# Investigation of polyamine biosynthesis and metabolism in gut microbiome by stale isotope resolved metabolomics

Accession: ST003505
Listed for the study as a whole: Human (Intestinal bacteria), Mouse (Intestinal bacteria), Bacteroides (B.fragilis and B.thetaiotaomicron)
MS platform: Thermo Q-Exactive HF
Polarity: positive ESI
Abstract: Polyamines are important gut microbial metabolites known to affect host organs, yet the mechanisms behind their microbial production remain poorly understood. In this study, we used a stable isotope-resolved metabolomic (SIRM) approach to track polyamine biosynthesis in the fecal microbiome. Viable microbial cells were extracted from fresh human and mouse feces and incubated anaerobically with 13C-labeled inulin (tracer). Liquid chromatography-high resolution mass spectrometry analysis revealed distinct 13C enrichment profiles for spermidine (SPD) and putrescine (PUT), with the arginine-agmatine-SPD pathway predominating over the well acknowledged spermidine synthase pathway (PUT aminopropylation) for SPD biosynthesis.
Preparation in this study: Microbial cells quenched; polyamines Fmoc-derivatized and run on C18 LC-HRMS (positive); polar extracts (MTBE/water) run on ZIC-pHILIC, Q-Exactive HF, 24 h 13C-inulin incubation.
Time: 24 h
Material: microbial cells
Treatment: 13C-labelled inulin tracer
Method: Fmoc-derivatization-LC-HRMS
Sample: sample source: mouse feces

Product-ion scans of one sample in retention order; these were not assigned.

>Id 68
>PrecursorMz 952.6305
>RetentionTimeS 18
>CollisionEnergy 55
mass/charge, intensity
89.8733, 65
250.3121, 75
337.3235, 72
808.5542, 100

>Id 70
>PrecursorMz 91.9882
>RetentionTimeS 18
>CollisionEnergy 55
mass/charge, intensity
57.3849, 76
58.0823, 79
66.1699, 79
74.7249, 100
83.2635, 87

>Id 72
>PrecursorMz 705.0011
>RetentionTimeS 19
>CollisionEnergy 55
mass/charge, intensity
85.3546, 100
92.4213, 82
115.3305, 89
120.6555, 95
132.1290, 86
151.6165, 94

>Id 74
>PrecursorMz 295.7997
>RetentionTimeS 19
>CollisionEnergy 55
mass/charge, intensity
52.0355, 85
56.8605, 88
63.9721, 92
65.6622, 92
85.7878, 85
114.1978, 100
264.6558, 97

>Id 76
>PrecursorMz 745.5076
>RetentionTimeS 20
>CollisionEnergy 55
mass/charge, intensity
57.8305, 78
67.7467, 94
76.7194, 82
85.0745, 80
85.1231, 73
85.2456, 73
101.7027, 77
175.3637, 100
519.0079, 83

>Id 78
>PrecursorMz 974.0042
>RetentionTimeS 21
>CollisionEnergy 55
mass/charge, intensity
264.1850, 88
422.9607, 100
431.3933, 96
517.4265, 90
555.5645, 83

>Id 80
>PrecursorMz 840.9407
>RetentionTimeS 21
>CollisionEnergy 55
mass/charge, intensity
97.0814, 81
276.1313, 100
284.1226, 89
635.7574, 90

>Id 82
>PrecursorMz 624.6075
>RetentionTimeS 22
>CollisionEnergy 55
mass/charge, intensity
90.1252, 97
94.9374, 82
107.8844, 100
156.0003, 85
200.1419, 85
209.1411, 96

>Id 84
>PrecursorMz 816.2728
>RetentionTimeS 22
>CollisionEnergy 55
mass/charge, intensity
73.1068, 74
209.8752, 100
375.4019, 98
583.9856, 84

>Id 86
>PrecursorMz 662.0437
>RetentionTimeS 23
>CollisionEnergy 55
mass/charge, intensity
81.1414, 97
143.5769, 99
319.3860, 94
451.3141, 97
481.3825, 100

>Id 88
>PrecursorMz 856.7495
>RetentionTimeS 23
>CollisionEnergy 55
mass/charge, intensity
80.9811, 78
95.8872, 90
103.8978, 81
581.0724, 100
587.5789, 90

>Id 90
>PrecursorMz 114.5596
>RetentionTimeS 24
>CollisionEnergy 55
mass/charge, intensity
58.1740, 72
72.6488, 100
86.4023, 84

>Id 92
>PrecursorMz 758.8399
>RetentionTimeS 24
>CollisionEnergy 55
mass/charge, intensity
56.9635, 62
58.9930, 76
63.9939, 79
147.0918, 76
215.0406, 75
425.3949, 100
471.2974, 96

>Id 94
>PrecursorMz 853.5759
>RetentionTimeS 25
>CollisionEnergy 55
mass/charge, intensity
91.9867, 100
102.1323, 79
105.1096, 91
108.8936, 87
197.2490, 94
263.1695, 92
333.8726, 94
369.9286, 98
372.1306, 97
393.4143, 91

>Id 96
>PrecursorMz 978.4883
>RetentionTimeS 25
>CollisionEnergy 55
mass/charge, intensity
85.9948, 72
124.1396, 70
277.0392, 70
310.7814, 75
791.2531, 100

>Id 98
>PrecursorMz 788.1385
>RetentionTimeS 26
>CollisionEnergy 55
mass/charge, intensity
90.0272, 72
114.9940, 85
168.0271, 76
773.1331, 100

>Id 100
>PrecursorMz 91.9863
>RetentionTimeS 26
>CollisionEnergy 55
mass/charge, intensity
57.7142, 80
62.6491, 86
87.0213, 100

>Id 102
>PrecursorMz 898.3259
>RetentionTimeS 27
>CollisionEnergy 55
mass/charge, intensity
65.0456, 75
119.4196, 100
280.3886, 74
316.0638, 91
351.4388, 81
805.9266, 98

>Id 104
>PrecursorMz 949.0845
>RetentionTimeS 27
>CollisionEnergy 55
mass/charge, intensity
74.5455, 68
91.7958, 71
106.2845, 74
151.4184, 75
189.2173, 79
189.7961, 76
231.6122, 98
266.5431, 74
355.5529, 100
910.5690, 90

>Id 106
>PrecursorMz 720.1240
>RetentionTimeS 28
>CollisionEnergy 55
mass/charge, intensity
59.9519, 71
62.0930, 100
105.9389, 78
190.0804, 82

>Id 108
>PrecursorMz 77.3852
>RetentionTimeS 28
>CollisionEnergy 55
mass/charge, intensity
53.9265, 100

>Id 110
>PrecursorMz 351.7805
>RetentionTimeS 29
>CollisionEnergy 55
mass/charge, intensity
53.2813, 81
53.9453, 65
55.2024, 75
69.5680, 91
70.7612, 84
80.1772, 100
102.4157, 92
107.6074, 96
223.9545, 92
268.4899, 88

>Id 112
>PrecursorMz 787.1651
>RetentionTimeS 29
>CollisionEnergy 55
mass/charge, intensity
86.9321, 93
150.1300, 84
339.8250, 96
368.0912, 87
491.6536, 93
510.4760, 100

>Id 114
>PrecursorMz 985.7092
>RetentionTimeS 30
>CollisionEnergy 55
mass/charge, intensity
245.9966, 97
388.0851, 100
439.3340, 80
454.8704, 87

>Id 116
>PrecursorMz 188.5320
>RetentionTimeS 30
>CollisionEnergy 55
mass/charge, intensity
65.3014, 74
68.7277, 83
154.8694, 92
159.5797, 100

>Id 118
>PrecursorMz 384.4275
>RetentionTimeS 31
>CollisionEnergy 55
mass/charge, intensity
55.0635, 87
61.0615, 87
105.9763, 80
174.0906, 95
190.2274, 92
195.0099, 100
350.0370, 89

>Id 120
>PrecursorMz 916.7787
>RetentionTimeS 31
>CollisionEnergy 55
mass/charge, intensity
75.4909, 73
158.0820, 96
181.6931, 79
211.2721, 87
277.6965, 100

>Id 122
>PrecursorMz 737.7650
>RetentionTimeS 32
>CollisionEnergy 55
mass/charge, intensity
53.9567, 64
90.0280, 90
94.0955, 100
128.0441, 89
193.2222, 97
263.2198, 85

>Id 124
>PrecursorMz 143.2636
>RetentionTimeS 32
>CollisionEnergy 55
mass/charge, intensity
50.1259, 73
70.3986, 89
78.0030, 83
113.6160, 100

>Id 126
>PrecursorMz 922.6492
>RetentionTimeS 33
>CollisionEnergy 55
mass/charge, intensity
80.0023, 75
135.8474, 84
136.9816, 89
144.1861, 74
531.3260, 87
615.9911, 100
619.9543, 90

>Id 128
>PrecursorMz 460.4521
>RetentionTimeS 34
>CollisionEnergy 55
mass/charge, intensity
97.0373, 81
123.1098, 74
152.0098, 100
367.3716, 77

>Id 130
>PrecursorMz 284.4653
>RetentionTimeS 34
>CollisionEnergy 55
mass/charge, intensity
57.0707, 12
57.9357, 12
70.0658, 19
73.0475, 6
90.9484, 6
91.0579, 84
92.0566, 21
92.0620, 8
93.0546, 51
116.9720, 14
227.0411, 9
228.0423, 6
228.8940, 16
268.9736, 24
269.9741, 21
270.0007, 100
270.9737, 23
270.9951, 29

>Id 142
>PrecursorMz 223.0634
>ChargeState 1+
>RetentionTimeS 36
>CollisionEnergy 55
mass/charge, intensity
57.0707, 3
73.0475, 36
75.0099, 3
75.0266, 3
91.0580, 51
93.0703, 13
96.9379, 3
149.0228, 3
169.0343, 13
207.0309, 12
209.0112, 100
210.0116, 15
214.9855, 5

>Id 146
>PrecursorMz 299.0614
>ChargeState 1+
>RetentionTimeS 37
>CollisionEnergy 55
mass/charge, intensity
61.0111, 6
73.0475, 52
91.0578, 100
93.0546, 9
217.9968, 5
226.0443, 6
227.0410, 5
266.9972, 45
267.9995, 55
268.9968, 69
283.0303, 37
284.0306, 34
285.0283, 44
299.0609, 36

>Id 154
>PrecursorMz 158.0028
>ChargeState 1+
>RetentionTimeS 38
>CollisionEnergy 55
mass/charge, intensity
53.0395, 3
55.9353, 38
60.9874, 3
71.9300, 5
72.9379, 21
78.9977, 31
89.9404, 3
90.9483, 7
95.0496, 5
97.0080, 100
106.9923, 20
107.9507, 4
120.0238, 4
125.0026, 48
125.9610, 4
128.9510, 7
135.9452, 3
146.9612, 4

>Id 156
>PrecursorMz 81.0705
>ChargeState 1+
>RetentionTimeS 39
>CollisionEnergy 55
mass/charge, intensity
53.0031, 2
53.0395, 19
54.0429, 2
56.9657, 11
65.0394, 4
66.0473, 2
79.0549, 74
81.0705, 100

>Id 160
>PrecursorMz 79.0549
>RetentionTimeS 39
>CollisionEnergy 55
mass/charge, intensity
50.0160, 1
51.0238, 4
53.0395, 32
54.0428, 1
55.0187, 2
56.9657, 5
61.0115, 1
63.9986, 4
67.5106, 1
72.9377, 1
76.5158, 1
77.0392, 5
79.0549, 100

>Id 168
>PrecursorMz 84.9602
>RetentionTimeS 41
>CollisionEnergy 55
mass/charge, intensity
56.9656, 100
57.0707, 5
67.0550, 13
71.9525, 35
84.9602, 72

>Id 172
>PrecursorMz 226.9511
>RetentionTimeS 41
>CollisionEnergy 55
mass/charge, intensity
90.9771, 100

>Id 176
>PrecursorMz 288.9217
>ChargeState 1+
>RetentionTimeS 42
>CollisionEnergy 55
mass/charge, intensity
90.9771, 100

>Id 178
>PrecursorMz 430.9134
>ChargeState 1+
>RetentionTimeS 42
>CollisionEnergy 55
mass/charge, intensity
90.9771, 100
158.9638, 4

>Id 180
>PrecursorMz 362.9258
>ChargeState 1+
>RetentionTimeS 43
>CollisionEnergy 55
mass/charge, intensity
90.9771, 100

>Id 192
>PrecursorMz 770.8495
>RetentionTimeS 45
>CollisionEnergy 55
mass/charge, intensity
90.9771, 100
158.9639, 27
226.9511, 6

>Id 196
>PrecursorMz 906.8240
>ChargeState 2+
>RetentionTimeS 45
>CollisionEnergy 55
mass/charge, intensity
158.9640, 100
226.9512, 83
227.9543, 2
362.9255, 2

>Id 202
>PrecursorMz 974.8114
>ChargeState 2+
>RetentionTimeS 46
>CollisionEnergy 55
mass/charge, intensity
158.9639, 99
226.9512, 100
227.9544, 3
362.9254, 5

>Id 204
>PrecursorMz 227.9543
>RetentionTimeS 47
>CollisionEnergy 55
mass/charge, intensity
90.9771, 100
91.9805, 3

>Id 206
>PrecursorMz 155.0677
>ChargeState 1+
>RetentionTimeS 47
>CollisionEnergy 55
mass/charge, intensity
60.6312, 73
77.4337, 87
117.7793, 90
123.8540, 100

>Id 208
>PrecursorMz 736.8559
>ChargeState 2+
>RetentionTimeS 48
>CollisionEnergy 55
mass/charge, intensity
158.9639, 100
159.9671, 2
226.9510, 61
227.9542, 2

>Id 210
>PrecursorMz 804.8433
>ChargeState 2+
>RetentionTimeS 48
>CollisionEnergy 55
mass/charge, intensity
158.9639, 100
159.9672, 2
226.9512, 81
227.9542, 2

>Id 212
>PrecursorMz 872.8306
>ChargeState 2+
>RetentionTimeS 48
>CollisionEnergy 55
mass/charge, intensity
158.9639, 97
159.9672, 2
226.9511, 100
227.9547, 3
362.9249, 3

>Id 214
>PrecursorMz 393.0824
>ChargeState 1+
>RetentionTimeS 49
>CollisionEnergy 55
mass/charge, intensity
66.4085, 95
87.5376, 89
90.1824, 89
193.7077, 95
291.7720, 100

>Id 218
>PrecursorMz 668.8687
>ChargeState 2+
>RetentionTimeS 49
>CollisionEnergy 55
mass/charge, intensity
158.9639, 100
159.9673, 2
226.9511, 50

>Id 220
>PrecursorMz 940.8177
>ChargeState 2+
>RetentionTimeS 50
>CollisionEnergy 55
mass/charge, intensity
158.9640, 83
226.9512, 100
227.9545, 3
362.9253, 5

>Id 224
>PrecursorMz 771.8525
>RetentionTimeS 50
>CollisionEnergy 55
mass/charge, intensity
90.9771, 100
158.9639, 27
226.9509, 5

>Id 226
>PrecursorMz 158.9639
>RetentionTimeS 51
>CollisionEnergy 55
mass/charge, intensity
55.7067, 3
63.1506, 4
64.9782, 16
87.3122, 4
87.3176, 4
90.9771, 100
95.1463, 5
114.6645, 4
117.6205, 4
133.6828, 4

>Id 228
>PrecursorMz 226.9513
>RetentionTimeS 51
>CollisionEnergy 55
mass/charge, intensity
90.9771, 100

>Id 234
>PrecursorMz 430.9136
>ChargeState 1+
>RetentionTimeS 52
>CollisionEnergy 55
mass/charge, intensity
90.9771, 100
158.9640, 5

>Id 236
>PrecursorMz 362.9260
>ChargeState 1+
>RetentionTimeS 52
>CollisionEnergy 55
mass/charge, intensity
90.9771, 100

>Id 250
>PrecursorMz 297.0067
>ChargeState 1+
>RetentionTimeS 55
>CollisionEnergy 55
mass/charge, intensity
73.0474, 6
91.0578, 13
159.9979, 100
161.0021, 4
225.0427, 5
266.9988, 16
267.9995, 2
283.0299, 10

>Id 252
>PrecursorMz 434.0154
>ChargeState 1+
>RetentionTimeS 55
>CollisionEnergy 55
mass/charge, intensity
159.9980, 100
161.0014, 3

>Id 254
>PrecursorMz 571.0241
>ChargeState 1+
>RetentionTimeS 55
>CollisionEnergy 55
mass/charge, intensity
159.9980, 100
161.0016, 3

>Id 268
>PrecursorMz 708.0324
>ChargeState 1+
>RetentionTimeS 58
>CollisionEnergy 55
mass/charge, intensity
159.9980, 100
161.0013, 3

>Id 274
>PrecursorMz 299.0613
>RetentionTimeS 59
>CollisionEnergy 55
mass/charge, intensity
73.0475, 32
91.0578, 67
159.9979, 100
161.0014, 37
162.0025, 14
225.0421, 12
226.0436, 12
227.0202, 4
227.0408, 11
228.0232, 4
229.0201, 5
266.9990, 28
267.9984, 35
268.9970, 41
283.0297, 24
284.0308, 27
285.0281, 32
299.0610, 16

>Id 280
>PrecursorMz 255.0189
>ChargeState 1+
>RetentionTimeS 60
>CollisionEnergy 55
mass/charge, intensity
55.0187, 19
60.9872, 4
78.9976, 12
97.0080, 35
121.0077, 7
124.0182, 3
139.0180, 9
148.0181, 6
158.0028, 3
176.0133, 78
194.0239, 28
199.0294, 2
203.0241, 100
204.0281, 3
213.0083, 4
231.0189, 25
255.0184, 9

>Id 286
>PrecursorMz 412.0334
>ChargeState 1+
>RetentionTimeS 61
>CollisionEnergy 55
mass/charge, intensity
159.9980, 100

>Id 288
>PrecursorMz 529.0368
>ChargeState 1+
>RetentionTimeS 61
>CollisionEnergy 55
mass/charge, intensity
159.9980, 100
161.0011, 3
273.0289, 4
295.0120, 3
392.0291, 5

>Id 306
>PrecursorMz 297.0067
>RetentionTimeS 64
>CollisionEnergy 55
mass/charge, intensity
73.0474, 10
91.0578, 18
159.9980, 100
161.0013, 2
225.0429, 6
266.9990, 21
283.0295, 15

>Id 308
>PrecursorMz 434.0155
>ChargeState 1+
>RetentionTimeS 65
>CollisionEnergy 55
mass/charge, intensity
159.9979, 100
161.0015, 3

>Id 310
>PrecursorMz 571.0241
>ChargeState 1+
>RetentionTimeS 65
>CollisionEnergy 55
mass/charge, intensity
159.9980, 100
161.0015, 3

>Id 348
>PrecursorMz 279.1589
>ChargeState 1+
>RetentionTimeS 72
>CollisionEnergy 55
mass/charge, intensity
57.0708, 5
65.0393, 2
70.0659, 44
71.0692, 2
72.0727, 2
121.0286, 10
149.0233, 100
150.0265, 5

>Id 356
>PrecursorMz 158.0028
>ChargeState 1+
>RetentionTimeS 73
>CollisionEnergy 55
mass/charge, intensity
53.0394, 2
55.9352, 21
57.0707, 2
60.9872, 3
71.9300, 2
72.9378, 12
78.9976, 24
90.9481, 4
95.0496, 4
97.0080, 100
106.9921, 17
120.0236, 5
125.0025, 46
125.9609, 2
128.9507, 5
135.9453, 2
146.9612, 3

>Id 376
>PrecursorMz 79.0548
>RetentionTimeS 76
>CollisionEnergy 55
mass/charge, intensity
50.0159, 1
51.0238, 4
53.0395, 32
54.0428, 1
55.0187, 1
61.0115, 3
63.9985, 8
72.9377, 1
77.0391, 5
79.0548, 100

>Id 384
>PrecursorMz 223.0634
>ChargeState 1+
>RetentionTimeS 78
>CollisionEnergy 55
mass/charge, intensity
73.0474, 36
75.0263, 4
91.0578, 44
93.0702, 16
121.0280, 3
134.9099, 3
164.0162, 3
169.0345, 14
171.0145, 3
185.2144, 3
190.9993, 4
207.0306, 11
209.0112, 100
210.0114, 13
214.9862, 5

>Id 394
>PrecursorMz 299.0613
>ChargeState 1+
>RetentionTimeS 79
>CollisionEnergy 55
mass/charge, intensity
61.0111, 5
63.0679, 3
73.0474, 32
74.0468, 6
91.0578, 100
92.0568, 9
93.0545, 9
215.9499, 5
225.0420, 7
226.0440, 9
227.0403, 10
266.9984, 49
267.9985, 58
268.9967, 73
283.0303, 46
284.0297, 51
285.0280, 49
299.0614, 27
